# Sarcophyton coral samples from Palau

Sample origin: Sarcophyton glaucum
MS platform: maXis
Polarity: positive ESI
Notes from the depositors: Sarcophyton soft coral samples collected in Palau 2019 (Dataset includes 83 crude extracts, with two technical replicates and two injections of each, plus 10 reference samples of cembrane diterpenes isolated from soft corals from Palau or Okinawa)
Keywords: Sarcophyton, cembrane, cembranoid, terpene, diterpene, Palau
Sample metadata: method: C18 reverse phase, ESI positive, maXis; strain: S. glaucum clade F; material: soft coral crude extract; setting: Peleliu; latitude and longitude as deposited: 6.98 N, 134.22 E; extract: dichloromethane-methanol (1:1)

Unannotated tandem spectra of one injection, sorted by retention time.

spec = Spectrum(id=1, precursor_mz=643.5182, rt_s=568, productMz=[245.211,256.252,262.240,263.243,264.255,280.252,281.255,334.301,500.479,501.484,502.492,518.490,519.495,520.502,640.445,640.946,641.439], abundance=[624,443,6973,1338,706,2448,514,428,10000,3965,1443,9897,3765,1798,1260,1078,1508])

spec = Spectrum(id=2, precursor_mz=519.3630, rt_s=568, productMz=[237.131,280.250,407.233,408.234,500.474,517.383,519.362], abundance=[505,232,1954,575,227,5391,10000])

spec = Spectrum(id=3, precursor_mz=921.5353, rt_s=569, productMz=[305.969,583.209,593.197,625.221,626.224,627.220,628.221,639.280,642.219,643.231,644.233,645.229,903.527,904.530,918.539,918.583,919.545,921.533], abundance=[1835,542,695,10000,3787,3635,1105,587,749,3816,1466,1476,1100,797,845,884,836,961])

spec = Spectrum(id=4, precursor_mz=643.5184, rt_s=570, productMz=[133.077,262.240,263.244,264.256,280.252,281.253,355.216,500.480,501.484,502.490,518.491,519.495,520.504,521.510,583.430,640.443,640.946,641.445], abundance=[587,6338,1085,576,2903,462,701,9131,3501,1442,10000,3076,2095,468,774,1292,696,1505])

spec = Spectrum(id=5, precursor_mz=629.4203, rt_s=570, productMz=[133.076,151.053,168.083,309.205,323.189,325.202,341.200,342.203,343.215,344.221,353.200,354.203,371.215,626.445,626.528,627.458,627.542,629.419], abundance=[424,1941,735,490,443,1030,2159,396,2463,380,5386,1156,379,1086,990,1978,557,10000])

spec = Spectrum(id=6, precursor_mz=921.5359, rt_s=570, productMz=[305.969,593.197,625.221,626.224,627.220,628.220,642.226,643.233,644.232,645.233,646.233,903.524,904.526,905.527,918.550,918.582,919.534,921.530], abundance=[1539,632,10000,4778,3474,1135,819,4011,2046,1539,548,659,591,588,698,864,688,1019])

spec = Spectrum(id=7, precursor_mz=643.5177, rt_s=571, productMz=[119.060,126.007,262.240,263.243,264.255,280.251,281.254,334.299,500.479,501.482,502.492,518.491,519.494,520.502,640.449,640.944,641.447], abundance=[401,507,6865,1324,1078,2729,588,455,10000,3909,1324,9756,3752,1721,747,409,1404])

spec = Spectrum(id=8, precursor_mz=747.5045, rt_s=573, productMz=[184.055,185.058,491.258,497.304,744.592,747.505], abundance=[10000,575,481,1187,524,8159])

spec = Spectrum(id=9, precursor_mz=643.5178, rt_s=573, productMz=[133.077,256.250,262.239,263.242,264.255,280.251,281.256,500.479,501.484,502.491,503.499,518.491,519.493,520.503,521.509,625.505,640.443,641.442], abundance=[434,424,6719,1345,910,2546,719,9282,4065,1653,433,10000,3545,1969,528,486,779,981])

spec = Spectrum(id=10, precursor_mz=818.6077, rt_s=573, productMz=[104.080,146.960,184.054,185.057,613.556,635.538,636.541,747.502,748.512,749.509,759.531,760.537,761.543,763.512,798.597,799.600,816.602,818.607], abundance=[677,2996,7329,479,2162,3264,1519,2576,1288,589,10000,5288,1042,463,845,510,2854,7637])

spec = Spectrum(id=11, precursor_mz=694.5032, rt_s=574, productMz=[119.060,123.095,151.052,165.072,182.097,388.280,392.250,438.257,439.260,439.298,440.272,442.289,567.557,625.431,627.505,691.509,692.511,694.503], abundance=[223,141,152,335,184,135,432,452,145,131,461,424,131,158,193,1017,475,10000])

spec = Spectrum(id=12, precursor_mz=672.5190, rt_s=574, productMz=[151.053,168.082,290.163,304.179,355.214,367.182,402.292,416.273,417.276,418.230,422.259,434.288,548.534,609.448,610.448,669.477,669.577,670.489], abundance=[10000,6118,1927,2646,1532,1896,992,9409,3726,3394,1080,2499,1915,2360,1443,2411,1288,2810])

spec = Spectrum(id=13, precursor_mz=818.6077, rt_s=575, productMz=[86.068,104.080,146.960,184.054,185.056,613.555,635.537,636.540,747.500,759.533,760.536,761.539,763.514,798.593,799.596,815.559,816.599,818.606], abundance=[713,696,2349,6919,468,1652,2708,1218,952,10000,5229,1394,557,1129,735,600,2620,8052])

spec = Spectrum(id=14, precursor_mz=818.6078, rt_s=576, productMz=[85.072,86.068,104.080,146.960,184.055,185.058,613.555,614.561,635.539,636.541,759.533,760.538,761.536,763.515,798.594,799.596,816.600,818.607], abundance=[479,569,633,2957,7090,428,1296,518,2783,1239,10000,5601,1150,446,627,508,2172,7075])

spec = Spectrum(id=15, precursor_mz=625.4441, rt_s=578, productMz=[477.986,540.004,558.014,622.029,623.032,625.444], abundance=[453,1351,406,10000,2291,5327])

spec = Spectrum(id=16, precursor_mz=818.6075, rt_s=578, productMz=[86.067,104.081,146.959,184.055,613.553,614.559,635.539,636.541,637.551,759.533,760.538,761.539,763.520,798.595,799.602,816.601,818.609], abundance=[637,409,2344,6099,1327,839,2756,1724,418,10000,4072,1487,418,856,447,2769,6201])

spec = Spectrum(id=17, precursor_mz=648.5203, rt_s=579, productMz=[151.055,262.245,264.256,265.257,280.250,281.254,325.206,348.241,394.225,502.492,503.500,504.502,520.505,521.506,522.521,645.457,646.470,648.515], abundance=[2017,1156,8096,1204,3008,1161,1094,3757,1456,8633,3938,1089,10000,5464,1504,2241,2384,2542])

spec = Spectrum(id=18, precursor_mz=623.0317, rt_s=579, productMz=[289.932,331.944,351.952,353.946,393.964,395.961,413.972,415.967,455.983,457.978,475.989,477.985,478.983,540.004,541.009,558.014,559.019,623.031], abundance=[668,1164,696,532,1970,463,995,1175,1719,561,1679,3446,407,8833,706,2663,455,10000])

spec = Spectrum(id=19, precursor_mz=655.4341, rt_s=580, productMz=[151.054,168.082,276.254,353.200,354.203,514.496,515.497,532.510,652.488,653.492,655.434], abundance=[539,293,277,4333,815,367,207,547,255,452,10000])

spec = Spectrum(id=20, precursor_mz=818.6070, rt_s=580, productMz=[86.067,104.080,146.959,184.054,613.554,614.555,635.538,636.543,757.512,759.534,760.537,761.539,763.519,798.591,799.597,815.597,816.601,818.609], abundance=[794,437,3396,6514,1527,671,3289,1619,561,10000,6074,1383,825,1256,414,406,2532,7568])

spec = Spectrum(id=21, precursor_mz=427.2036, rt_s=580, productMz=[109.074,137.073,139.050,149.073,163.090,165.071,173.077,175.095,177.072,177.109,179.086,191.088,205.104,267.160,303.229,367.180,368.183,427.203], abundance=[556,523,441,1366,1906,10000,500,699,1371,705,452,961,1492,649,472,8486,2059,7881])

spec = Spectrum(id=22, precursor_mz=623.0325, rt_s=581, productMz=[289.932,329.949,331.945,351.952,353.948,369.196,393.964,395.959,413.971,415.967,455.981,457.978,475.989,477.985,540.004,541.007,558.016,623.033], abundance=[503,424,976,709,430,682,1785,422,1134,1251,1725,506,1656,3101,8432,1049,2648,10000])

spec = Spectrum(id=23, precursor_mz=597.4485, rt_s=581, productMz=[325.202,339.186,341.199,342.203,343.214,594.420,595.433,597.447], abundance=[1042,535,5298,1234,367,278,1809,10000])

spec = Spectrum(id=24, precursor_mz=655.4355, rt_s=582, productMz=[151.053,157.082,168.082,262.240,276.259,311.211,334.301,353.199,354.201,404.308,514.496,532.504,533.516,597.447,652.485,653.438,653.493,655.435], abundance=[1681,473,670,547,1157,521,605,5488,1365,498,1073,1931,575,496,1346,1418,1617,10000])

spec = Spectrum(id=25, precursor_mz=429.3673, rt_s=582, productMz=[95.058,149.074,163.092,165.070,166.073,175.089,177.071,177.107,191.089,201.112,203.088,205.105,219.120,367.181,368.183,427.202,427.298,429.367], abundance=[532,1489,1589,10000,1392,549,2104,916,1633,520,525,1392,884,7412,1526,6211,806,2107])

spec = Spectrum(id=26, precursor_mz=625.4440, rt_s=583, productMz=[477.985,540.004,558.015,622.029,623.032,625.444], abundance=[536,1337,410,10000,2408,4431])

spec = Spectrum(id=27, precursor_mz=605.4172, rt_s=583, productMz=[353.200,354.204,605.417], abundance=[3208,776,10000])

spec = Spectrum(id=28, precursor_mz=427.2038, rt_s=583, productMz=[133.078,149.072,165.070,175.092,177.071,184.053,191.088,203.085,205.101,295.152,335.157,367.179,368.183,369.188,427.202], abundance=[423,681,5132,442,748,620,410,493,500,477,569,10000,2440,735,9478])

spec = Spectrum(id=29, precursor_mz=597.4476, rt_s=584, productMz=[133.075,173.112,189.110,197.116,253.181,254.184,271.191,281.176,299.186,323.189,325.204,339.184,341.200,342.199,580.442,595.379,595.432,597.448], abundance=[689,1017,678,740,1648,733,911,1473,2344,711,1130,1279,4011,1061,715,831,10000,9663])

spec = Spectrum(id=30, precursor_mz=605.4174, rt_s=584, productMz=[353.200,354.203,605.417], abundance=[3767,938,10000])

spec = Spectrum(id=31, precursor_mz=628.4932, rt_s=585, productMz=[84.998,151.053,168.082,169.082,253.183,281.176,299.191,311.208,325.202,341.199,369.196,371.208,625.444,625.525,626.449,626.534], abundance=[442,1028,518,451,907,657,986,442,620,1070,1453,787,10000,945,6885,2318])

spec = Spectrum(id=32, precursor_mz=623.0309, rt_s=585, productMz=[289.931,331.945,351.950,353.947,393.963,413.971,415.967,455.984,457.977,475.989,477.984,540.003,541.007,558.015,623.032], abundance=[475,656,536,381,1343,1152,1108,1241,421,1521,2913,7662,830,2114,10000])

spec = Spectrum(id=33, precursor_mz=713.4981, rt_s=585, productMz=[184.053,245.135,297.173,329.204,349.191,369.196,370.198,387.209,399.208,429.220,430.222,586.526,653.478,654.476,710.525,710.627,711.542,713.498], abundance=[389,124,189,125,154,1609,308,222,139,927,224,137,530,166,128,193,1236,10000])

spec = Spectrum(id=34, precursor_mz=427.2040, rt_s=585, productMz=[137.074,143.063,149.074,163.092,165.071,166.072,177.069,191.090,203.087,205.105,219.119,239.163,295.161,367.181,368.184,369.189,385.194,427.203], abundance=[421,468,930,974,5781,1024,594,759,604,1561,525,556,509,10000,1726,873,601,8813])

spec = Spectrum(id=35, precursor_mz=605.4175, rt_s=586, productMz=[353.200,354.204,605.417], abundance=[6899,1600,10000])

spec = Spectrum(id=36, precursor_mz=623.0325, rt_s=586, productMz=[287.936,289.931,331.944,351.952,371.212,393.964,413.970,415.966,455.983,457.978,475.988,477.987,478.987,540.004,541.008,558.015,623.031], abundance=[390,626,951,596,439,1758,1318,1049,1370,635,1451,2975,394,8720,1120,2684,10000])

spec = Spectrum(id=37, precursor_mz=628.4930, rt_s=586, productMz=[121.077,151.052,168.082,169.081,253.180,299.190,311.212,341.200,343.213,369.195,371.211,372.215,373.228,374.231,625.443,625.521,626.448,626.535], abundance=[960,1106,1205,1241,1213,1085,1624,1527,1516,1852,8012,1709,6306,1395,10000,3770,7272,7053])

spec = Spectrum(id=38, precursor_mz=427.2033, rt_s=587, productMz=[95.056,137.076,149.073,163.091,165.070,175.092,177.071,185.110,187.091,191.088,201.112,203.088,205.106,219.122,367.180,368.183,369.190,427.203], abundance=[506,469,730,1565,7695,653,1475,429,491,1074,443,432,2158,858,9834,2272,727,10000])

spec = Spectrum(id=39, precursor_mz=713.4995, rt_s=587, productMz=[168.082,184.054,346.268,369.196,370.197,429.219,653.477,654.479,710.529,710.628,711.542,713.498], abundance=[331,767,309,1655,379,854,384,360,416,493,7212,10000])

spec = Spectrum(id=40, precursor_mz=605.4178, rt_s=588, productMz=[253.181,299.191,353.201,354.204,605.417], abundance=[160,167,3813,707,10000])

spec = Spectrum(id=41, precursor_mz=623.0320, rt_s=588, productMz=[289.933,331.945,337.204,351.952,353.946,371.210,393.963,413.970,415.965,455.982,457.976,475.989,477.985,478.980,540.003,541.007,558.014,623.032], abundance=[547,874,383,467,365,1767,1459,953,834,1498,473,1199,2841,416,7290,971,2576,10000])

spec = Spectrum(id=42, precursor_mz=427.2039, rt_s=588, productMz=[137.074,149.074,151.053,163.091,165.070,166.076,175.091,177.071,179.087,191.090,201.109,203.087,205.105,219.122,367.179,368.184,369.189,427.203], abundance=[500,1458,505,2073,10000,775,999,1506,654,2524,463,470,1842,782,7300,1938,500,6309])

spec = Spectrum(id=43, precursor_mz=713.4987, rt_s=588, productMz=[151.053,168.082,184.054,369.196,429.222,653.478,710.528,710.634,711.540,713.497], abundance=[574,415,571,1050,465,439,649,421,10000,5503])

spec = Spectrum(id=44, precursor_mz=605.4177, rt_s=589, productMz=[299.187,353.200,354.204,603.456,605.417], abundance=[133,2988,802,230,10000])

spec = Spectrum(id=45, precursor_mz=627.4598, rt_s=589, productMz=[341.199,353.200,369.194,371.211,372.215,373.220,624.033,624.437,624.521,625.444,625.523,627.459], abundance=[289,539,313,6128,1583,433,614,349,955,1198,611,10000])

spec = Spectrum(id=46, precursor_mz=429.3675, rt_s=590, productMz=[137.073,149.074,163.091,165.070,166.075,167.050,173.112,175.091,177.071,191.087,201.110,205.104,219.121,233.138,247.154,367.179,427.204,429.368], abundance=[598,1055,2139,10000,1423,652,404,574,1781,1528,472,1780,1053,504,466,1528,1462,1600])

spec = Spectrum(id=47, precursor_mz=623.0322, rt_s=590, productMz=[269.924,289.932,331.944,351.953,367.180,369.194,371.212,393.964,413.971,415.968,455.983,475.991,477.985,478.979,540.004,541.005,558.016,623.032], abundance=[484,501,943,714,1090,563,1614,1634,975,1225,1689,1715,3084,449,8396,901,3018,10000])

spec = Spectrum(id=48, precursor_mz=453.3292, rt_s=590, productMz=[187.018,188.020,453.328], abundance=[10000,1230,1431])

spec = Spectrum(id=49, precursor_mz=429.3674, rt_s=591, productMz=[135.057,137.073,149.074,163.091,165.071,166.073,175.092,177.071,187.092,191.089,205.104,219.122,233.138,367.181,427.203,429.368], abundance=[486,623,1411,1641,10000,991,555,1801,401,1619,1631,753,442,1486,959,1193])

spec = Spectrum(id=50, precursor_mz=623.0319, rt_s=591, productMz=[269.925,289.932,331.944,351.954,367.180,369.194,393.963,395.961,413.971,415.966,455.984,457.980,475.989,477.985,540.004,541.008,558.016,623.032], abundance=[444,596,1116,634,874,510,1754,414,1214,991,1522,513,2053,3213,8281,1053,2612,10000])

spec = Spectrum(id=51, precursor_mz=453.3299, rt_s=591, productMz=[123.018,145.080,183.076,187.017,188.022,205.025,209.186,239.165,453.332], abundance=[544,446,456,10000,1467,555,529,404,2234])

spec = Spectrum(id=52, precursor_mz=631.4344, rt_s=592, productMz=[151.054,168.082,325.204,327.225,342.206,353.199,354.206,371.210,372.217,373.226,374.262,375.264,521.308,628.465,628.547,629.470,629.587,631.435], abundance=[10000,5645,1166,958,1001,3535,1332,941,1550,1131,6816,2445,1025,5073,1315,5166,955,6118])

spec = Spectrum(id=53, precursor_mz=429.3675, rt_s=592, productMz=[137.073,149.075,163.092,165.071,166.074,175.092,177.072,191.088,205.105,219.123,367.178,368.183,427.204,429.368], abundance=[637,1555,1971,10000,1013,831,2031,1815,1481,944,2357,539,1815,1262])

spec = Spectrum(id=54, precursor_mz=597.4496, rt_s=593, productMz=[313.168,323.187,325.204,326.207,339.185,341.199,579.432,580.442,595.435,597.448], abundance=[623,700,10000,2297,679,1395,809,471,2045,3777])

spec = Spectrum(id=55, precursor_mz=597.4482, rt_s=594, productMz=[313.167,325.203,326.207,341.199,342.204,579.437,580.439,595.432,597.449], abundance=[479,10000,2117,1145,428,657,404,1591,3037])

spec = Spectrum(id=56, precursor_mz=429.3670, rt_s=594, productMz=[137.072,149.074,163.090,165.071,166.074,173.110,175.093,177.071,191.088,203.088,205.104,219.122,233.139,367.179,368.184,427.205,427.293,429.367], abundance=[575,1289,1982,10000,1355,510,981,1923,1599,482,1566,685,695,5225,867,3579,462,1409])

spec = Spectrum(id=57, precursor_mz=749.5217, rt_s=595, productMz=[184.055,185.057,313.264,325.206,361.267,383.361,493.274,497.305,498.313,581.451,688.515,746.598,747.542,747.599,749.521], abundance=[5532,454,307,637,321,271,743,1704,430,565,287,707,314,426,10000])

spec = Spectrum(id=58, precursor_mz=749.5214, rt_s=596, productMz=[147.095,184.055,185.057,239.224,313.263,321.301,383.362,493.274,494.276,497.305,498.305,499.309,746.591,747.608,749.520], abundance=[90,2087,193,85,154,84,157,728,175,1290,366,104,252,134,10000])

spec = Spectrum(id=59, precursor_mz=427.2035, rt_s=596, productMz=[149.073,163.091,165.071,166.072,177.071,191.090,193.106,201.112,203.088,205.106,219.120,233.136,367.180,368.183,427.204], abundance=[1241,1917,10000,626,1792,1042,554,618,436,944,1104,524,8872,2275,8350])

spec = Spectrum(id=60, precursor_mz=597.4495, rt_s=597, productMz=[123.017,183.098,197.117,267.200,325.204,326.208,339.180,340.189,341.200,342.204,343.214,353.195,579.438,581.458,594.421,595.307,595.433,597.450], abundance=[342,321,342,427,1675,589,1271,522,4270,1008,1381,468,321,319,905,319,5200,10000])

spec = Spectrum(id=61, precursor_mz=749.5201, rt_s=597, productMz=[184.054,185.057,239.221,313.265,325.202,493.275,494.279,497.305,498.308,499.313,746.596,749.520], abundance=[1268,83,110,269,88,723,193,1804,520,84,227,10000])

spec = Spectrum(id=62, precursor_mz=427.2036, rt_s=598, productMz=[137.073,145.079,149.074,151.053,163.091,165.071,177.070,191.089,205.104,215.128,219.122,233.137,247.157,335.154,367.180,368.180,385.190,427.203], abundance=[725,531,751,517,1404,9844,1268,1221,1371,605,811,608,517,511,10000,2671,496,9600])

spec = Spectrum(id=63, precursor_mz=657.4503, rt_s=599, productMz=[151.053,168.082,353.200,354.205,400.279,655.459,657.450], abundance=[918,310,3967,816,167,274,10000])

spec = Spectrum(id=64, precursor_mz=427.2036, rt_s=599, productMz=[135.057,137.072,149.073,159.097,163.091,165.031,165.070,166.076,173.113,177.071,191.090,201.112,205.106,219.120,367.179,368.183,385.187,427.203], abundance=[504,441,1195,649,1123,431,7266,715,471,458,895,524,866,616,9155,1752,533,10000])

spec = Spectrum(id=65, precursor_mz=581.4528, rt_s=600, productMz=[159.095,282.266,323.185,325.204,326.207,327.220,353.202,579.432,581.452], abundance=[404,453,1638,10000,2114,469,729,1005,5757])

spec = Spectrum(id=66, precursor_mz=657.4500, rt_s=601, productMz=[151.054,168.082,353.200,354.203,400.278,657.450], abundance=[1200,434,4011,884,280,10000])

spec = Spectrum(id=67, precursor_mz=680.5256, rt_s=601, productMz=[422.260,423.264,612.495,678.508,680.516], abundance=[5430,1575,400,10000,1169])

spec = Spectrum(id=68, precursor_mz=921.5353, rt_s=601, productMz=[583.213,593.193,625.222,626.224,627.220,628.220,642.224,643.232,644.235,645.233,646.235,903.526,904.524,905.529,921.534], abundance=[575,683,10000,3740,4099,1254,872,4265,1859,1624,576,919,638,510,1167])

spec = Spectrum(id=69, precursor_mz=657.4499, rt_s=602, productMz=[135.094,149.111,151.054,152.057,168.082,169.084,215.163,233.175,353.200,354.204,400.278,401.282,657.450], abundance=[214,263,4180,432,1519,239,266,242,5312,1215,742,227,10000])

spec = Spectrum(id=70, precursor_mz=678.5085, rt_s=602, productMz=[422.261,423.265,424.268,612.496,613.499,675.520,678.509], abundance=[5059,1807,268,837,323,222,10000])

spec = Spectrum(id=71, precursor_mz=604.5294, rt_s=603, productMz=[109.076,131.062,133.079,135.092,147.097,187.089,199.128,271.195,281.176,299.188,321.227,325.205,346.263,353.200,600.474,601.471,602.477,602.530], abundance=[584,651,545,611,571,598,812,538,532,1251,644,561,680,1813,750,10000,3335,1228])

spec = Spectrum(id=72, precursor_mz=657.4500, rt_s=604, productMz=[151.054,168.082,253.181,353.201,354.203,400.279,654.444,655.452,657.449], abundance=[1812,851,293,7095,1682,379,479,333,10000])

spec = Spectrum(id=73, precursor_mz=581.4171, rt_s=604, productMz=[107.059,323.188,325.203,326.207,327.218,353.200,354.203,579.440,581.417], abundance=[159,504,1042,240,225,3945,901,247,10000])

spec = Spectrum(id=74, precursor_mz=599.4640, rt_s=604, productMz=[147.095,267.197,325.197,341.199,342.206,343.214,344.219,596.437,597.442,599.464], abundance=[227,128,157,296,153,901,212,3035,2001,10000])
